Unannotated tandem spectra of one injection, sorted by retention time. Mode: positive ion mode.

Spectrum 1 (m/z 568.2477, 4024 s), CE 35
179.0338; 22 / 275.2244; 10 / 290.1926; 9 / 308.1794; 87 / 318.2416; 10 / 326.0674; 67 / 403.3950; 19 / 406.3359; 24 / 421.1973; 42 / 438.2892; 12 / 439.3683; 14 / 475.3510; 16 / 492.2331; 11 / 493.4201; 10 / 524.4025; 10 / 549.5272; 23 / 550.3122; 100 / 558.6089; 13

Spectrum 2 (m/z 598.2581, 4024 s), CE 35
437.4531; 2 / 566.2561; 100 / 567.2270; 26 / 580.3763; 3

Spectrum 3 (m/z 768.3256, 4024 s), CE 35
322.0884; 6 / 343.2290; 5 / 361.2453; 29 / 397.1271; 10 / 405.2957; 16 / 433.2651; 5 / 451.2375; 5 / 477.4177; 6 / 490.3323; 7 / 546.1872; 5 / 552.3248; 16 / 564.3353; 20 / 621.4144; 20 / 639.3804; 100 / 675.2805; 5 / 693.5283; 4 / 749.4796; 6 / 750.4536; 25

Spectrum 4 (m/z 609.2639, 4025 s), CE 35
297.2758; 8 / 405.2747; 10 / 461.3337; 10 / 464.5468; 7 / 479.4348; 8 / 500.8113; 12 / 533.0472; 69 / 534.2069; 27 / 535.1423; 10 / 536.1962; 11 / 544.3159; 18 / 562.3608; 14 / 564.2457; 10 / 572.4197; 19 / 574.0974; 7 / 590.5779; 33 / 591.3920; 100 / 600.1196; 21

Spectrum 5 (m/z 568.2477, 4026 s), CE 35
178.9096; 17 / 277.1771; 9 / 290.0934; 14 / 308.0946; 83 / 326.0925; 68 / 403.3915; 20 / 406.3616; 17 / 421.3499; 38 / 438.2646; 11 / 439.3135; 13 / 475.3546; 15 / 492.2542; 15 / 493.4716; 9 / 494.5838; 11 / 524.4047; 8 / 549.5045; 21 / 550.3184; 100 / 558.6321; 11

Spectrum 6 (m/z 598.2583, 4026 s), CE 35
437.2601; 2 / 566.2473; 100 / 567.3146; 18 / 580.3129; 3

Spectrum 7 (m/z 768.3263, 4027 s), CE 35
322.2064; 5 / 343.1961; 3 / 361.2550; 25 / 397.1846; 10 / 405.3541; 14 / 451.2191; 6 / 477.2996; 7 / 490.3015; 3 / 526.2083; 4 / 546.3216; 3 / 552.2820; 15 / 564.0728; 18 / 621.2461; 15 / 639.3480; 100 / 675.3109; 5 / 693.2673; 6 / 749.8036; 7 / 750.5000; 24

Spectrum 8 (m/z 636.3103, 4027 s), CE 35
210.9879; 16 / 274.1337; 10 / 305.2523; 7 / 315.2210; 10 / 327.3133; 5 / 360.7587; 20 / 361.3772; 78 / 386.7856; 8 / 387.4476; 14 / 404.2661; 21 / 415.2906; 7 / 489.7175; 5 / 490.3383; 14 / 506.8546; 31 / 507.4662; 100 / 561.3417; 13 / 617.4595; 5 / 618.4965; 9

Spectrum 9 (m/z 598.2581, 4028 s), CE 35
437.3245; 4 / 566.2292; 100 / 579.6614; 2 / 580.4661; 2

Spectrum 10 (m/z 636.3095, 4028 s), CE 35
209.1322; 4 / 210.9998; 12 / 225.0688; 3 / 237.1152; 4 / 265.1253; 4 / 274.0622; 5 / 293.1433; 3 / 315.2408; 6 / 327.2924; 3 / 361.2470; 74 / 387.2216; 12 / 404.3396; 20 / 415.3466; 4 / 439.2659; 3 / 490.3260; 12 / 507.2194; 100 / 561.4521; 10 / 618.5341; 5

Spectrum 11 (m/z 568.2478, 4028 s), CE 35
179.0318; 15 / 181.0979; 10 / 275.2552; 10 / 290.1478; 18 / 308.1442; 100 / 318.2126; 10 / 326.0945; 62 / 403.3988; 26 / 406.2411; 16 / 421.3847; 27 / 438.3132; 16 / 439.3073; 10 / 475.3900; 11 / 492.2291; 10 / 493.4137; 16 / 549.6771; 25 / 550.3508; 90 / 558.6617; 14

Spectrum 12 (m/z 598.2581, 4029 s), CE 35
437.2003; 3 / 523.2920; 2 / 566.2433; 100 / 567.2333; 24 / 580.3578; 4

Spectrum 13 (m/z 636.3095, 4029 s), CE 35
211.0810; 10 / 274.2045; 5 / 315.1852; 5 / 361.2331; 74 / 362.2301; 13 / 387.2275; 9 / 388.3797; 2 / 404.2553; 15 / 405.3682; 3 / 415.2993; 4 / 439.3047; 3 / 490.3320; 11 / 491.4051; 3 / 507.2621; 100 / 508.4354; 20 / 561.3343; 8 / 618.3161; 4 / 619.3497; 4

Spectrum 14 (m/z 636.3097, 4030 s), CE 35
209.0514; 3 / 211.0839; 12 / 251.1382; 3 / 274.0661; 5 / 293.2440; 3 / 315.1881; 4 / 327.3229; 3 / 361.2195; 76 / 387.3278; 9 / 403.7969; 5 / 404.4603; 14 / 415.3678; 4 / 439.4133; 3 / 489.6757; 3 / 490.4280; 10 / 507.3225; 100 / 561.4631; 10 / 618.4787; 3

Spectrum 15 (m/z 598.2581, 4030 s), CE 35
437.4054; 3 / 566.2160; 100 / 580.4016; 4

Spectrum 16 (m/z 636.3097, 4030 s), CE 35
197.0970; 3 / 211.0183; 11 / 237.0800; 3 / 274.0828; 5 / 315.1607; 4 / 361.2206; 77 / 362.2188; 17 / 387.2417; 8 / 404.1616; 19 / 405.3896; 3 / 415.2274; 4 / 490.3458; 10 / 507.2665; 100 / 508.2947; 21 / 561.4409; 10 / 562.5445; 3 / 618.4536; 4 / 619.5206; 3

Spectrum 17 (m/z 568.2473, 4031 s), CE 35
179.0042; 17 / 274.2345; 12 / 290.1176; 14 / 308.1088; 84 / 318.2975; 11 / 326.0807; 65 / 403.2073; 28 / 406.3535; 18 / 421.3356; 26 / 438.2804; 15 / 439.2196; 13 / 475.4072; 18 / 492.0594; 13 / 493.2310; 10 / 494.7494; 9 / 549.5557; 20 / 550.3026; 100 / 558.6047; 20

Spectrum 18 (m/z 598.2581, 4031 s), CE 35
437.3016; 2 / 451.4222; 2 / 566.2320; 100 / 567.3389; 31 / 580.4437; 5 / 581.4437; 3

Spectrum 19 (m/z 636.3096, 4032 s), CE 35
211.0690; 11 / 225.1351; 2 / 237.1213; 3 / 251.1496; 2 / 274.1056; 6 / 293.2073; 3 / 303.2408; 3 / 315.1650; 5 / 361.2186; 81 / 387.2851; 11 / 404.2792; 19 / 415.3310; 2 / 439.2582; 5 / 489.3898; 3 / 490.3135; 10 / 507.3309; 100 / 561.4487; 11 / 618.2777; 4

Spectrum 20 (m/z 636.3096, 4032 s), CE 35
211.0543; 11 / 237.0826; 3 / 274.1337; 6 / 305.3286; 2 / 315.2133; 5 / 361.2570; 72 / 362.2465; 12 / 387.2676; 8 / 404.2723; 17 / 405.2267; 3 / 415.3513; 3 / 439.3407; 3 / 490.3681; 8 / 507.2697; 100 / 508.3470; 20 / 561.3548; 9 / 618.4266; 3 / 619.5045; 3

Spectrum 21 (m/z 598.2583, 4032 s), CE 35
437.2356; 3 / 565.6968; 10 / 566.3047; 100 / 579.4697; 2 / 580.3863; 4

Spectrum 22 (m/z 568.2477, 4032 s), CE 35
179.0444; 20 / 181.0167; 10 / 275.2408; 11 / 277.1108; 10 / 290.1116; 12 / 308.0727; 76 / 326.1071; 48 / 403.2338; 25 / 406.2356; 19 / 421.3934; 31 / 438.4421; 16 / 475.3876; 12 / 492.2726; 9 / 493.3404; 10 / 494.5912; 12 / 549.5143; 24 / 550.3066; 100 / 558.6516; 13

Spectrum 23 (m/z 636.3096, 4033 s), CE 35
211.0782; 9 / 212.0614; 4 / 361.2086; 35 / 362.2279; 66 / 363.3486; 6 / 387.2444; 4 / 388.2775; 7 / 404.2352; 6 / 405.2659; 18 / 416.2953; 4 / 490.3137; 4 / 491.2711; 9 / 507.4095; 28 / 508.3101; 100 / 509.2994; 16 / 562.3805; 10 / 619.5427; 5 / 620.5499; 5

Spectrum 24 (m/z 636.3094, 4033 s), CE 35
197.0898; 2 / 211.0878; 15 / 225.0343; 4 / 237.0628; 3 / 274.2282; 6 / 303.1827; 3 / 305.2573; 4 / 315.2237; 5 / 319.2636; 3 / 361.1950; 93 / 387.3579; 9 / 404.1638; 20 / 415.4167; 3 / 439.2977; 3 / 490.4375; 13 / 507.2245; 100 / 561.3655; 10 / 618.4802; 2

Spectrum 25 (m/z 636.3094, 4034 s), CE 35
209.0506; 3 / 211.1258; 10 / 274.2129; 4 / 293.2191; 2 / 315.2433; 6 / 361.2328; 77 / 362.3320; 15 / 387.3488; 9 / 404.2075; 17 / 405.4592; 4 / 415.2761; 3 / 490.3154; 10 / 491.4313; 3 / 507.2825; 100 / 508.3515; 23 / 561.3799; 9 / 618.4846; 3 / 619.4738; 2

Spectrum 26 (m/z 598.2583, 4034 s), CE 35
437.3792; 3 / 523.3818; 3 / 566.2081; 100 / 580.2659; 4

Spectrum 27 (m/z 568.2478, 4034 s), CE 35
179.0312; 28 / 275.2590; 11 / 290.2002; 16 / 308.1690; 100 / 318.2820; 16 / 326.1948; 64 / 403.2798; 33 / 406.2621; 18 / 421.2743; 48 / 438.2192; 12 / 439.2664; 17 / 475.4638; 24 / 492.3656; 13 / 493.3748; 16 / 494.7173; 14 / 549.7979; 49 / 550.4292; 93 / 558.5582; 24

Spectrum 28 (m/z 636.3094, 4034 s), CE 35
210.9907; 10 / 212.0633; 4 / 274.2045; 4 / 316.2871; 3 / 361.2518; 35 / 362.3449; 57 / 363.3302; 5 / 387.2017; 4 / 388.3459; 9 / 404.2662; 8 / 405.4023; 18 / 490.3679; 3 / 491.2982; 9 / 507.4219; 28 / 508.3226; 100 / 509.3411; 12 / 562.3179; 9 / 619.5288; 4

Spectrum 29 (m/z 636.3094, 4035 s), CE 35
197.0663; 2 / 209.0297; 3 / 211.1047; 14 / 225.2147; 3 / 237.0567; 3 / 274.1840; 3 / 305.0859; 3 / 315.2188; 4 / 327.3146; 3 / 361.2320; 80 / 387.3586; 12 / 404.2311; 20 / 415.2495; 5 / 490.2424; 13 / 507.2433; 100 / 560.8432; 2 / 561.5075; 9 / 618.2816; 4

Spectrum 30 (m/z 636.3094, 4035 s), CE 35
211.0750; 11 / 223.0989; 3 / 274.1440; 4 / 315.2339; 5 / 361.2217; 76 / 362.3307; 13 / 387.2283; 9 / 404.2547; 18 / 405.2964; 5 / 415.3141; 3 / 439.2739; 3 / 490.4230; 11 / 491.3226; 3 / 507.2635; 100 / 508.2750; 18 / 561.3599; 8 / 562.4522; 3 / 618.3456; 4

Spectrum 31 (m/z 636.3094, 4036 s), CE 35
211.0340; 8 / 212.1177; 5 / 328.2848; 3 / 361.2076; 34 / 362.2314; 61 / 363.2958; 6 / 387.3261; 3 / 388.2842; 8 / 404.4037; 8 / 405.2964; 14 / 416.3393; 3 / 490.2642; 5 / 491.3436; 12 / 507.3220; 23 / 508.3090; 100 / 509.2823; 14 / 562.2516; 10 / 619.4776; 3

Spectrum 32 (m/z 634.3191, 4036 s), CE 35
206.0433; 4 / 209.0729; 11 / 274.0979; 7 / 297.1149; 20 / 301.0971; 6 / 313.0499; 5 / 358.2544; 12 / 359.2237; 73 / 384.3240; 30 / 385.2590; 8 / 386.4035; 5 / 402.2885; 27 / 486.7258; 5 / 487.3698; 20 / 488.4464; 10 / 505.3841; 100 / 559.3200; 12 / 616.4373; 5

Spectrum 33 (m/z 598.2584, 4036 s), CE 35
343.2861; 2 / 437.2917; 3 / 523.3445; 4 / 554.4464; 3 / 566.2214; 100 / 579.5497; 3 / 580.4417; 7

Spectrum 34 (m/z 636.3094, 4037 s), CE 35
209.1331; 2 / 211.1071; 13 / 237.1832; 3 / 274.0571; 5 / 305.3264; 3 / 315.1172; 5 / 360.6972; 7 / 361.3490; 65 / 387.3121; 10 / 404.1579; 23 / 415.4382; 2 / 490.1890; 10 / 507.2502; 100 / 561.4372; 8 / 618.4349; 3

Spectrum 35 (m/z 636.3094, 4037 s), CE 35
209.0746; 2 / 211.0788; 13 / 237.0634; 3 / 274.1344; 3 / 315.1525; 5 / 327.2845; 2 / 361.2720; 75 / 362.2286; 14 / 387.3538; 6 / 388.3120; 2 / 404.2352; 22 / 405.2880; 3 / 439.1919; 3 / 490.3533; 10 / 507.2881; 100 / 508.3027; 22 / 561.3604; 7 / 618.3094; 3

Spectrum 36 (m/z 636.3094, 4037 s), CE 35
211.1597; 7 / 212.1049; 4 / 274.0569; 3 / 361.2260; 33 / 362.2403; 52 / 363.2657; 6 / 387.3500; 5 / 388.3778; 7 / 404.1893; 6 / 405.2499; 16 / 416.4066; 3 / 490.1901; 4 / 491.3237; 10 / 507.3923; 28 / 508.3173; 100 / 509.4146; 12 / 562.3745; 10 / 619.4240; 3

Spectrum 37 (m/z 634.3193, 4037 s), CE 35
209.0928; 14 / 235.1371; 4 / 274.1630; 4 / 297.1943; 20 / 301.0145; 8 / 309.1013; 4 / 313.2275; 6 / 359.2652; 67 / 384.3141; 29 / 385.3293; 10 / 386.3260; 6 / 402.3305; 27 / 419.2817; 5 / 487.1772; 26 / 488.3718; 12 / 505.2687; 100 / 559.3699; 19 / 616.6183; 5

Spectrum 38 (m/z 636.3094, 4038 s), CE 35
194.9851; 2 / 208.9332; 3 / 211.0864; 14 / 225.2055; 3 / 237.1737; 3 / 265.1448; 3 / 274.1951; 5 / 305.1512; 3 / 315.2535; 4 / 361.3887; 70 / 387.3123; 11 / 404.3411; 21 / 415.2383; 3 / 439.3735; 3 / 490.3555; 13 / 507.2464; 100 / 561.4570; 12 / 618.5048; 3

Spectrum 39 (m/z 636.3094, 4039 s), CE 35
211.0406; 12 / 225.0616; 3 / 274.1932; 4 / 305.2507; 3 / 315.1909; 5 / 327.2797; 2 / 361.2233; 70 / 362.2520; 14 / 387.2472; 8 / 404.2162; 18 / 405.2221; 3 / 415.3353; 3 / 490.3135; 10 / 491.4047; 3 / 507.3087; 100 / 508.4013; 24 / 561.3212; 8 / 562.4246; 2

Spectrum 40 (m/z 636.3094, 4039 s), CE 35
211.0471; 6 / 212.0922; 5 / 274.1666; 4 / 361.2512; 28 / 362.2327; 56 / 363.2969; 6 / 387.2734; 3 / 388.3689; 7 / 404.4171; 10 / 405.2992; 17 / 416.3552; 4 / 490.3214; 4 / 491.3295; 9 / 507.4427; 34 / 508.3036; 100 / 509.2603; 13 / 562.3602; 8 / 619.5104; 4

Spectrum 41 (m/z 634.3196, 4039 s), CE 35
206.0270; 5 / 209.0838; 10 / 274.0135; 7 / 297.1741; 21 / 301.2101; 6 / 313.1443; 5 / 327.1776; 5 / 358.2609; 15 / 359.2141; 78 / 384.2925; 28 / 385.2523; 9 / 386.3329; 5 / 402.1984; 27 / 487.2573; 29 / 488.2622; 12 / 505.2342; 100 / 559.4733; 14 / 616.4117; 5

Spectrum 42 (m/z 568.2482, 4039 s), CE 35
178.9785; 15 / 181.0943; 9 / 277.1513; 9 / 290.2432; 12 / 308.0970; 82 / 318.3006; 10 / 326.0412; 55 / 403.2954; 21 / 406.3703; 15 / 421.2172; 29 / 439.2830; 12 / 475.3987; 14 / 492.3558; 9 / 494.3701; 14 / 523.3854; 15 / 549.6746; 23 / 550.3363; 100 / 558.8140; 14

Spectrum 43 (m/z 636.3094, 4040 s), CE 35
210.9974; 14 / 223.0711; 3 / 225.1123; 4 / 237.1286; 4 / 274.1967; 5 / 305.1187; 3 / 315.0644; 6 / 327.3356; 4 / 361.2909; 98 / 387.3070; 13 / 404.2754; 24 / 415.2900; 5 / 439.4133; 3 / 490.3102; 14 / 506.7630; 17 / 507.4383; 100 / 561.2304; 13 / 618.4322; 5

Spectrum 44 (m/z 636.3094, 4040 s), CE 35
209.0318; 2 / 211.0206; 10 / 274.1941; 4 / 303.1138; 2 / 315.0697; 5 / 327.3434; 3 / 361.2311; 66 / 362.2385; 12 / 387.3029; 7 / 404.2665; 20 / 405.3472; 3 / 415.3572; 3 / 490.3459; 10 / 507.2933; 100 / 508.3400; 19 / 561.3768; 8 / 562.4277; 2 / 618.4246; 4

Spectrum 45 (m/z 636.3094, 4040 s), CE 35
211.1573; 9 / 212.0656; 4 / 274.1808; 4 / 328.3330; 4 / 361.2803; 35 / 362.2518; 61 / 363.2402; 6 / 387.3298; 4 / 388.3538; 8 / 404.3029; 9 / 405.2800; 19 / 490.2069; 5 / 491.3630; 14 / 507.4744; 30 / 508.3226; 100 / 509.3285; 17 / 562.3738; 12 / 619.4282; 4

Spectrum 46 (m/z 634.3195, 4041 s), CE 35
208.9851; 12 / 223.2231; 4 / 274.2054; 7 / 297.1291; 20 / 301.0475; 7 / 313.0582; 5 / 323.3140; 4 / 358.4046; 18 / 359.2917; 69 / 384.2791; 29 / 385.3055; 14 / 386.4468; 6 / 402.2480; 28 / 487.2615; 31 / 488.3527; 12 / 505.2933; 100 / 559.4282; 15 / 616.4821; 7

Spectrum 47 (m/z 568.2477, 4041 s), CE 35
179.0288; 15 / 274.1374; 8 / 277.2049; 11 / 290.1460; 12 / 308.1807; 72 / 318.3242; 10 / 326.0567; 51 / 403.2692; 17 / 406.3949; 17 / 420.8826; 12 / 421.4975; 20 / 439.4327; 8 / 475.3409; 16 / 493.3098; 12 / 523.4307; 26 / 524.3793; 8 / 550.2332; 100 / 558.6362; 13

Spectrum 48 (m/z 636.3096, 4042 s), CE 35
211.0052; 15 / 237.0408; 3 / 265.2110; 3 / 274.0904; 6 / 293.2393; 3 / 305.1654; 3 / 315.2465; 5 / 327.2432; 3 / 360.7822; 13 / 361.3856; 72 / 387.2260; 10 / 403.7880; 4 / 404.3889; 17 / 415.3169; 5 / 490.3235; 12 / 507.2953; 100 / 561.4465; 12 / 618.4373; 3

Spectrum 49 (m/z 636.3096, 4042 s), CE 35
209.0586; 2 / 211.0774; 11 / 237.1408; 3 / 274.1812; 5 / 315.1507; 4 / 327.3159; 3 / 361.2645; 67 / 362.2609; 14 / 387.3887; 8 / 404.2753; 16 / 405.3553; 2 / 439.2621; 3 / 490.3856; 11 / 507.2857; 100 / 508.4080; 20 / 561.4063; 9 / 618.3847; 2 / 619.4662; 3

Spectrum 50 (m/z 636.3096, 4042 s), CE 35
211.0437; 7 / 212.0907; 5 / 274.2382; 4 / 315.2754; 3 / 361.2587; 30 / 362.2126; 55 / 363.2857; 8 / 387.3025; 4 / 388.3779; 7 / 404.2249; 8 / 405.2214; 17 / 490.3286; 4 / 491.3234; 11 / 507.4055; 33 / 508.3036; 100 / 509.3456; 12 / 562.3975; 10 / 619.4465; 4

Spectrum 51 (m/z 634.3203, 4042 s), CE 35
206.0792; 4 / 209.1067; 10 / 274.1850; 7 / 297.1130; 19 / 301.1858; 7 / 302.1422; 4 / 313.2061; 6 / 358.3985; 20 / 359.3068; 72 / 384.3183; 31 / 385.3471; 9 / 386.3307; 6 / 402.3120; 25 / 487.3580; 29 / 488.3503; 11 / 505.2845; 100 / 559.5060; 16 / 616.5349; 4

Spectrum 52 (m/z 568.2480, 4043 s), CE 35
179.0874; 13 / 274.1922; 8 / 275.2547; 8 / 308.0848; 51 / 318.2523; 10 / 326.1864; 43 / 403.3589; 19 / 406.3195; 9 / 421.3143; 29 / 439.2197; 13 / 475.3143; 13 / 493.4648; 7 / 494.6508; 14 / 522.1381; 8 / 523.3434; 44 / 524.4158; 11 / 550.2045; 100 / 558.6363; 9

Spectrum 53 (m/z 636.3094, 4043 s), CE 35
209.0454; 4 / 211.0604; 17 / 225.1158; 3 / 265.2449; 4 / 274.1532; 7 / 303.2728; 3 / 305.1198; 4 / 315.2434; 4 / 361.2451; 89 / 386.7056; 3 / 387.3881; 11 / 404.1902; 23 / 415.2950; 5 / 439.3464; 3 / 490.3428; 13 / 507.3972; 100 / 561.3483; 13 / 618.4449; 5

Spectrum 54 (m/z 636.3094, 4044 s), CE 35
211.1194; 10 / 237.1279; 3 / 265.2061; 3 / 274.0953; 4 / 315.2050; 4 / 361.2646; 71 / 362.3447; 14 / 387.2755; 9 / 404.2460; 20 / 405.3425; 3 / 415.3036; 4 / 489.4891; 3 / 490.3831; 10 / 507.2880; 100 / 508.2805; 20 / 561.3958; 9 / 562.4059; 3 / 618.3980; 3

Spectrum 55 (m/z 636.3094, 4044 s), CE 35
211.0789; 9 / 212.0409; 5 / 315.1908; 3 / 327.4075; 3 / 361.1901; 31 / 362.2752; 57 / 363.2640; 7 / 387.1530; 4 / 388.3445; 9 / 404.2584; 7 / 405.2694; 14 / 490.1170; 3 / 491.3124; 13 / 507.4117; 26 / 508.3251; 100 / 509.3399; 14 / 562.4460; 10 / 619.3360; 3

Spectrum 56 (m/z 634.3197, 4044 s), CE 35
209.0836; 13 / 274.1977; 8 / 297.1737; 23 / 301.1871; 8 / 323.2356; 5 / 358.2321; 16 / 359.3321; 86 / 384.3104; 35 / 385.3046; 11 / 386.3788; 7 / 402.2341; 34 / 486.5908; 6 / 487.2742; 34 / 488.4222; 9 / 504.7762; 11 / 505.3962; 100 / 559.4623; 21 / 616.4348; 5

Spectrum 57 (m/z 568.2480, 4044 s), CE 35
179.0551; 14 / 277.2307; 13 / 290.2393; 12 / 308.0739; 85 / 318.1311; 10 / 326.1474; 55 / 403.4424; 24 / 406.3696; 21 / 421.1781; 39 / 439.2436; 11 / 448.3173; 9 / 475.4186; 13 / 522.3788; 11 / 523.3420; 100 / 524.4370; 28 / 549.6208; 18 / 550.3323; 99 / 558.9905; 14

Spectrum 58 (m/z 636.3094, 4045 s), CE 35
209.1210; 3 / 211.0251; 14 / 225.1598; 2 / 265.1783; 3 / 274.1436; 5 / 305.1475; 3 / 315.1675; 5 / 361.2867; 88 / 387.3422; 11 / 404.2718; 23 / 415.3817; 3 / 432.1848; 3 / 488.4020; 2 / 490.3713; 13 / 506.6512; 11 / 507.3070; 100 / 561.4094; 12 / 618.4750; 4

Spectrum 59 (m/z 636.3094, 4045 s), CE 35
197.0435; 2 / 211.0142; 11 / 237.0996; 3 / 265.1124; 2 / 274.2603; 4 / 305.2078; 3 / 315.2020; 4 / 361.2564; 72 / 362.3224; 11 / 387.1959; 9 / 404.1842; 18 / 405.2565; 4 / 439.2639; 3 / 490.2051; 10 / 507.2809; 100 / 508.2701; 22 / 561.3336; 8 / 618.5000; 3

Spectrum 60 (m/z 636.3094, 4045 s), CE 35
210.9999; 8 / 212.0682; 5 / 274.0710; 3 / 315.2708; 4 / 327.3267; 3 / 361.1949; 35 / 362.2542; 59 / 363.2747; 7 / 387.2695; 4 / 388.2577; 6 / 404.2382; 7 / 405.2678; 17 / 491.3456; 10 / 507.3920; 31 / 508.3261; 100 / 509.3591; 17 / 562.4706; 13 / 619.4064; 5

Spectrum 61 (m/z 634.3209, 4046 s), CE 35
206.0134; 5 / 209.0655; 14 / 274.0677; 6 / 297.1426; 26 / 301.1540; 7 / 309.2374; 5 / 313.0759; 5 / 358.4402; 21 / 359.2674; 66 / 384.2956; 39 / 385.2316; 10 / 386.3400; 8 / 402.2429; 26 / 487.2885; 30 / 488.2832; 12 / 505.2469; 100 / 559.4184; 18 / 616.4568; 6

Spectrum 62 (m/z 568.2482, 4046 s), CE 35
178.9351; 9 / 290.0969; 6 / 308.1141; 43 / 318.2759; 8 / 326.1697; 36 / 403.3610; 12 / 406.3776; 10 / 421.4120; 18 / 438.8974; 12 / 475.3586; 9 / 493.3846; 8 / 494.6580; 8 / 522.5807; 19 / 523.3831; 100 / 524.3980; 27 / 549.3381; 8 / 550.3547; 68 / 559.2458; 7

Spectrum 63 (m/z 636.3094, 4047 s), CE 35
208.9881; 3 / 211.0935; 13 / 237.1429; 3 / 274.1644; 6 / 293.2908; 2 / 315.2623; 5 / 326.2362; 2 / 327.1410; 3 / 361.2083; 86 / 387.2051; 11 / 404.3121; 20 / 415.3179; 5 / 439.3129; 3 / 488.2296; 2 / 490.2869; 13 / 507.2581; 100 / 561.3728; 12 / 618.4820; 3

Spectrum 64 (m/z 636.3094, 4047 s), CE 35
211.0349; 12 / 274.0948; 6 / 305.2472; 3 / 315.1863; 4 / 327.3116; 3 / 361.2679; 65 / 362.2627; 18 / 387.2377; 6 / 388.3730; 3 / 404.2089; 18 / 405.3194; 3 / 415.2604; 3 / 490.2973; 10 / 507.2809; 100 / 508.2582; 22 / 561.2930; 10 / 562.4378; 3 / 619.4306; 3

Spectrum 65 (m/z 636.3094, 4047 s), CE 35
211.0444; 8 / 212.1510; 7 / 274.1306; 6 / 361.2088; 34 / 362.2353; 62 / 363.2838; 8 / 387.2794; 4 / 388.3799; 10 / 404.2178; 6 / 405.3448; 17 / 416.4349; 4 / 490.4795; 6 / 491.3704; 14 / 507.4780; 32 / 508.2872; 100 / 509.3516; 14 / 562.3768; 10 / 619.4202; 4

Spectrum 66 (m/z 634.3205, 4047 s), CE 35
205.9368; 5 / 209.0412; 13 / 274.1453; 6 / 297.1779; 20 / 301.1475; 6 / 309.1846; 5 / 313.1545; 6 / 358.2177; 16 / 359.2118; 63 / 384.3036; 43 / 385.3167; 9 / 386.2452; 7 / 402.3826; 25 / 487.2015; 31 / 488.3972; 11 / 505.3629; 100 / 559.4296; 15 / 616.4962; 8

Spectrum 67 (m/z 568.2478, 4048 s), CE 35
179.0522; 5 / 290.2338; 4 / 308.1222; 21 / 326.0494; 18 / 403.3896; 7 / 406.2673; 6 / 421.2937; 9 / 439.2828; 5 / 448.2756; 7 / 492.1578; 6 / 493.4846; 6 / 505.3013; 6 / 522.2287; 9 / 523.3624; 100 / 524.4461; 25 / 549.6144; 10 / 550.4328; 29 / 558.5938; 6

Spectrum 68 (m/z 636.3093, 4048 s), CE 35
209.1004; 3 / 211.1585; 13 / 237.1545; 3 / 265.1846; 3 / 274.1532; 6 / 305.3369; 3 / 315.1218; 5 / 326.3466; 3 / 361.2756; 87 / 387.2960; 11 / 403.7317; 5 / 404.4125; 20 / 415.3139; 4 / 490.3303; 13 / 506.3958; 7 / 507.3043; 100 / 561.4387; 12 / 618.5573; 3

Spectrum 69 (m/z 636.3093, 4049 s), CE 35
211.1478; 10 / 225.0758; 3 / 274.1707; 6 / 315.1925; 4 / 361.2446; 70 / 362.2797; 12 / 387.3474; 6 / 404.2262; 17 / 405.2776; 4 / 415.2183; 3 / 490.3716; 10 / 491.3847; 2 / 507.2949; 100 / 508.4026; 19 / 561.3204; 8 / 562.3419; 4 / 618.3616; 3 / 619.4132; 3

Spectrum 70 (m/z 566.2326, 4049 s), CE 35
447.2941; 8 / 491.2605; 4 / 504.3259; 5 / 522.3522; 100

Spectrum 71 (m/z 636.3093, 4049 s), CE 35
211.1008; 8 / 212.1940; 4 / 315.1663; 3 / 361.1993; 37 / 362.2189; 58 / 363.2192; 7 / 387.3897; 4 / 388.3851; 7 / 404.3533; 8 / 405.2719; 20 / 490.5572; 4 / 491.3386; 10 / 507.4143; 32 / 508.3131; 100 / 509.3334; 15 / 562.4658; 11 / 619.3467; 4 / 620.3536; 3

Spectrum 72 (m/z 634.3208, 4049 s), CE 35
209.0772; 13 / 274.1597; 8 / 297.0516; 29 / 301.2273; 10 / 313.1378; 8 / 358.2850; 21 / 359.2545; 79 / 384.3010; 47 / 385.3217; 11 / 386.2641; 8 / 402.2269; 35 / 486.5942; 7 / 487.2913; 35 / 488.3746; 11 / 504.8344; 13 / 505.4373; 100 / 559.3853; 21 / 616.4114; 9

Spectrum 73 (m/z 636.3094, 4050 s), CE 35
211.0860; 14 / 237.1214; 3 / 274.1816; 5 / 303.1298; 3 / 305.1815; 3 / 315.2775; 3 / 327.3846; 4 / 361.2187; 85 / 387.2578; 11 / 404.2839; 21 / 415.2363; 4 / 489.8090; 4 / 490.4542; 10 / 505.7469; 3 / 507.2231; 100 / 560.8067; 3 / 561.4191; 10 / 618.5303; 3

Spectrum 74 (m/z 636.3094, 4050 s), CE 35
211.0957; 11 / 237.1279; 2 / 265.0958; 2 / 274.1710; 6 / 315.1298; 4 / 361.2236; 66 / 362.3173; 13 / 387.2194; 7 / 404.2063; 18 / 405.3281; 3 / 415.3256; 3 / 490.2255; 13 / 491.3294; 3 / 507.2989; 100 / 508.2316; 20 / 561.3173; 9 / 562.4962; 3 / 618.4244; 3

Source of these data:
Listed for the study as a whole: Petroselinum crispum, blank sample
MS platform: LTQ-FT (Thermo Fisher Scientific)
This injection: cultivar: Paramount; organism: Petroselinum crispum; tissue: root; treatment: cultivation shelf grown, 34S labeled
Study: LC-MS analysis of parsley
Accession: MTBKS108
